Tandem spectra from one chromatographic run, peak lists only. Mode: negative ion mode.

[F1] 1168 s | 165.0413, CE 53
'62.8739': 761
'67.7905': 763
'81.3371': 860
'95.2209': 809
'115.4871': 964
'131.4114': 999

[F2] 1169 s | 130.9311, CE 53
'61.4447': 490
'77.2359': 705
'85.0665': 999
'91.1261': 562
'99.5142': 540
'119.7610': 588

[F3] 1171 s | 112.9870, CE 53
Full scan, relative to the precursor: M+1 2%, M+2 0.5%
'51.0192': 78
'51.4145': 76
'57.0987': 74
'61.3212': 75
'68.9958': 999
'72.3018': 97
'80.6902': 102
'82.2327': 90
'91.4341': 112

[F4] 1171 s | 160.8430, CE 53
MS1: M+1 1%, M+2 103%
'52.7757': 196
'54.3790': 203
'59.0136': 372
'64.3071': 181
'71.5682': 192
'73.0297': 494
'160.8434': 999

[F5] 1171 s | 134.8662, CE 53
'56.8032': 83
'59.5837': 81
'76.6796': 92
'82.2732': 88
'89.0252': 132
'105.8296': 92
'111.2215': 113
'117.0459': 104
'127.4814': 95
'134.8667': 999

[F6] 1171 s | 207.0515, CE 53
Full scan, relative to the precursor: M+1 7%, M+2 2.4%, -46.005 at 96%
'67.4302': 946
'71.9356': 996
'74.7091': 881
'95.6239': 939
'142.5320': 999

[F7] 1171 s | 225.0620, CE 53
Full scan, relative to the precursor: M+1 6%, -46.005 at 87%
'50.5431': 699
'50.8988': 740
'53.2910': 731
'107.9965': 797
'134.3911': 949
'171.0710': 999
'185.6065': 994

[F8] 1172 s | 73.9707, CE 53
'50.5418': 648
'70.2388': 752
'71.4131': 999

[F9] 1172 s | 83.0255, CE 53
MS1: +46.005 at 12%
'50.5671': 289
'73.7957': 356
'83.0256': 999

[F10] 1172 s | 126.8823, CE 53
'64.2695': 116
'81.5761': 131
'82.9466': 999
'115.9215': 143
'116.9667': 156

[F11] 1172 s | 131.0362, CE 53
'54.8786': 805
'64.5529': 844
'66.1590': 922
'71.6304': 919
'74.7857': 781
'85.0666': 876
'88.2598': 848
'91.9753': 971
'93.7324': 999
'97.6751': 878
'113.8016': 886

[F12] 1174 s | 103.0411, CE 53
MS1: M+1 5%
'57.0344': 517
'59.0137': 999
'73.0298': 426
'87.9268': 295
'93.0452': 279
'103.0414': 767

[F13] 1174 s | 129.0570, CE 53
'50.4226': 242
'60.4191': 276
'62.2577': 227
'64.6897': 309
'66.8634': 255
'75.8676': 244
'84.9437': 999
'100.2435': 268
'108.5742': 276
'113.7998': 301

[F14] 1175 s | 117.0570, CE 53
'69.9305': 373
'99.9269': 999
'112.1236': 357

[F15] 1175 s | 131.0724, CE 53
'51.2218': 369
'51.8164': 382
'54.7126': 426
'64.2323': 336
'85.0662': 736
'93.6807': 426
'100.0009': 391
'131.0727': 999

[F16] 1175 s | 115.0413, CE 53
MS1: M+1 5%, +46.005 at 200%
'52.6324': 669
'66.5341': 960
'69.0186': 753
'91.9740': 999

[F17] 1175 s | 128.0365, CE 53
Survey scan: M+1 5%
'90.7457': 513
'92.7918': 442
'96.7094': 606
'110.3904': 462
'128.0367': 999

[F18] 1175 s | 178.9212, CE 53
'51.1401': 424
'57.9755': 999
'58.6125': 372
'60.5247': 375
'65.7225': 435
'124.9030': 541
'152.8553': 486
'161.4176': 460
'163.2435': 435
'175.7331': 496

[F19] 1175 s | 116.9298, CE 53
'72.0687': 454
'73.0295': 866
'99.9271': 999
'116.9300': 923

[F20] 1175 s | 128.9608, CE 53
'52.1453': 285
'62.6179': 352
'75.5115': 378
'84.9439': 999
'87.0713': 383
'103.8150': 375

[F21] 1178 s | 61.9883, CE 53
'61.9883': 999

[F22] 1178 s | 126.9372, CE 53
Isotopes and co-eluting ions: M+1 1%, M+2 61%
'60.9889': 276
'68.2619': 264
'69.2471': 268
'82.9466': 999
'122.9895': 262

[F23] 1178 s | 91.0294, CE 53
'53.4033': 224
'60.4630': 280
'68.9496': 279
'88.9180': 258
'91.0297': 999

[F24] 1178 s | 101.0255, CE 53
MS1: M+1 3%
'62.9293': 539
'67.5466': 547
'73.0297': 999
'73.4233': 575
'87.1929': 522
'95.2988': 603
'101.0256': 542

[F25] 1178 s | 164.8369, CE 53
'50.4391': 803
'51.3003': 807
'53.4782': 829
'76.9886': 997
'91.1376': 961
'92.6702': 941
'98.1993': 903
'102.3207': 909
'112.8417': 999
'140.1242': 957

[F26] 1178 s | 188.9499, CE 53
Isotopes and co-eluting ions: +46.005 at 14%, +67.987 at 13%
'53.2261': 726
'56.2135': 765
'71.5151': 950
'78.2947': 896
'113.2614': 999
'148.3111': 911

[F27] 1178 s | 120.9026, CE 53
'51.7261': 740
'70.9167': 933
'84.5871': 999
'87.2008': 822
'95.3190': 929
'113.0369': 954

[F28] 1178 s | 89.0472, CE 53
'71.0139': 999
'72.9931': 210
'87.0092': 615

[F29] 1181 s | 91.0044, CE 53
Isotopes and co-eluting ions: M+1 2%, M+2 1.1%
'73.7004': 930
'86.7229': 999

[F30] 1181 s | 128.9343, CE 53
'61.2062': 223
'66.6129': 218
'81.1447': 227
'84.9438': 999
'87.2478': 207
'120.9721': 243

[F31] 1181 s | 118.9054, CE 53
'50.0628': 838
'51.6173': 827
'61.5798': 784
'65.4200': 878
'70.3650': 859
'73.1893': 890
'81.0117': 847
'111.3171': 999

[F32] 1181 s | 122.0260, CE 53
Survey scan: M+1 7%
'51.9559': 288
'61.9883': 999
'71.0947': 332
'73.0117': 384
'85.9811': 368
'91.9734': 420
'94.0308': 688
'122.0261': 884

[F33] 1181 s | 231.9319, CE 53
'50.8447': 805
'62.9872': 814
'67.9773': 841
'74.5935': 882
'76.5536': 844
'78.3711': 865
'127.9726': 941
'181.7162': 999

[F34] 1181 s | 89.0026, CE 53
'71.0139': 999
'87.0094': 711

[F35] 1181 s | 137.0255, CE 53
'54.6465': 191
'74.3083': 185
'89.6356': 200
'93.0354': 999

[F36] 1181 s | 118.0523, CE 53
'72.0094': 607
'74.0250': 999
'82.5768': 410
'95.8133': 523
'96.6742': 513
'105.2597': 498

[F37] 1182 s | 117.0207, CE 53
'61.0037': 470
'73.0296': 848
'99.9269': 999

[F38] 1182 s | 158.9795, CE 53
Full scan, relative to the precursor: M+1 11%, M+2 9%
'71.1549': 827
'88.4994': 999
'90.7447': 837
'121.7556': 869
'128.7771': 934
'149.9308': 984
'152.6405': 987
'155.7036': 885

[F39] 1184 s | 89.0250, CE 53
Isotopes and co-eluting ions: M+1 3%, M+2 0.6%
'71.0140': 23
'87.0094': 16
'89.0250': 999

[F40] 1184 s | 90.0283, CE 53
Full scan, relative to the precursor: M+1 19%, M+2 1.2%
'56.1735': 38
'62.3440': 44
'65.5975': 44
'72.0173': 61
'83.8504': 49
'90.0285': 999

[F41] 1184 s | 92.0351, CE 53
'50.7073': 61
'53.5825': 52
'61.6352': 57
'79.7492': 85
'92.0353': 999

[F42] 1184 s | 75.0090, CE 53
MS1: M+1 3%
'50.7003': 73
'60.7595': 93
'60.9241': 77
'62.3879': 88
'68.6734': 76
'70.4239': 85
'70.5248': 84
'75.0091': 999

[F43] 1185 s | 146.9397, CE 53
'61.9882': 999
'69.0248': 40
'89.0251': 57
'102.9499': 63
'122.8644': 44

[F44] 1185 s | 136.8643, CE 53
'50.7707': 142
'50.8050': 146
'51.8116': 138
'53.1753': 142
'54.8562': 151
'64.3791': 145
'80.2268': 152
'89.3023': 182
'93.0354': 999
'117.2015': 158
'136.8642': 568

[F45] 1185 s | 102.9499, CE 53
'57.0344': 578
'59.0137': 999
'73.0297': 641
'87.0089': 287

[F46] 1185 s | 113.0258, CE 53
'51.4663': 71
'58.0052': 77
'68.9957': 999
'80.6554': 96
'83.4165': 85
'84.3964': 83
'97.1844': 87
'103.4911': 84

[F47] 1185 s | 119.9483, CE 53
'51.8508': 101
'56.3593': 98
'59.4261': 111
'60.4255': 123
'61.7898': 122
'61.9882': 999
'79.3222': 122
'80.1263': 112
'96.0608': 129
'106.4509': 122
'107.9118': 135

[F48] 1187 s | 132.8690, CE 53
'73.3189': 121
'90.5773': 114
'128.4911': 135
'132.8693': 999

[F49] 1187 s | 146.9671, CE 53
'56.9181': 31
'58.9587': 32
'61.9883': 999
'87.9257': 66
'89.0251': 115
'91.9734': 39
'102.9498': 49
'128.0319': 35

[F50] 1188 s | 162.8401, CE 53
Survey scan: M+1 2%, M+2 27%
'53.9212': 279
'91.9744': 469
'94.9941': 265
'162.8404': 999

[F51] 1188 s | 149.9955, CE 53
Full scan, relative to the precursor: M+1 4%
'55.2599': 996
'55.8222': 798
'56.0889': 867
'58.6632': 889
'74.4124': 934
'77.1344': 953
'110.1182': 999
'114.1860': 883

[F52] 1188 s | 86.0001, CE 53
'53.0721': 371
'86.0000': 999

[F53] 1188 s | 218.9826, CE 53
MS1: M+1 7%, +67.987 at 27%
'53.6225': 821
'55.7592': 797
'75.1151': 702
'90.5516': 843
'107.2122': 789
'111.5256': 999
'113.7485': 790

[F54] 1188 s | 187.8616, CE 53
'56.9656': 669
'60.3519': 799
'63.8704': 869
'73.5304': 817
'90.7960': 993
'92.1743': 822
'106.9205': 835
'160.7198': 999
'165.1334': 783

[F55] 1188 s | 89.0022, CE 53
'71.0140': 999
'87.0093': 729

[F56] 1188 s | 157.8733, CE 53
'57.9756': 999
'146.1252': 166
'154.1933': 174
'157.8733': 279

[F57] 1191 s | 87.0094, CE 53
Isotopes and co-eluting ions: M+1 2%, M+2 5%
'63.8631': 209
'64.0580': 199
'74.3413': 204
'87.0094': 999

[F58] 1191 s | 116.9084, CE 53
'63.0197': 280
'71.0502': 456
'73.0297': 550
'91.9749': 384
'99.9268': 999

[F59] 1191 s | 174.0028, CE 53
'61.9882': 999
'62.4409': 35
'70.5861': 49
'83.6670': 42
'84.1588': 46
'86.1261': 43
'89.0255': 43
'146.9040': 43

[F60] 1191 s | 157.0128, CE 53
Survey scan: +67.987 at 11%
'53.5878': 134
'54.3542': 129
'74.1549': 118
'75.7355': 135
'80.5278': 135
'89.0250': 999
'100.4217': 157

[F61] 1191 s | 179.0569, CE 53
'57.9755': 889
'88.0622': 729
'122.9599': 999
'139.9470': 978

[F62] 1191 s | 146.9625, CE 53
'61.9882': 999
'75.0028': 38
'89.0252': 73
'90.9720': 67
'118.9676': 53

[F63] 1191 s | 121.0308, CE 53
'64.6380': 237
'66.3454': 230
'109.4863': 263
'109.5560': 339
'121.0308': 999

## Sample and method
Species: Rattus norvegicus
Instrument: Thermo Q Exactive Orbitrap
Preparation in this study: Serum (100 µL) extracted with cold methanol/acetone/acetonitrile (1:1:1), dried, reconstituted in methanol/acetonitrile; ZIC-HILIC LC-HRMS on Q Exactive Orbitrap, data-dependent MS2, Compound Discoverer.
Run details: time: 3 weeks treatment; health: chronic social isolation (depression model); treatment: vehicle (saline); material: serum; chromatography: HILIC; SeQuant ZIC-HILIC (150 x 2.1mm,5um)
Dataset: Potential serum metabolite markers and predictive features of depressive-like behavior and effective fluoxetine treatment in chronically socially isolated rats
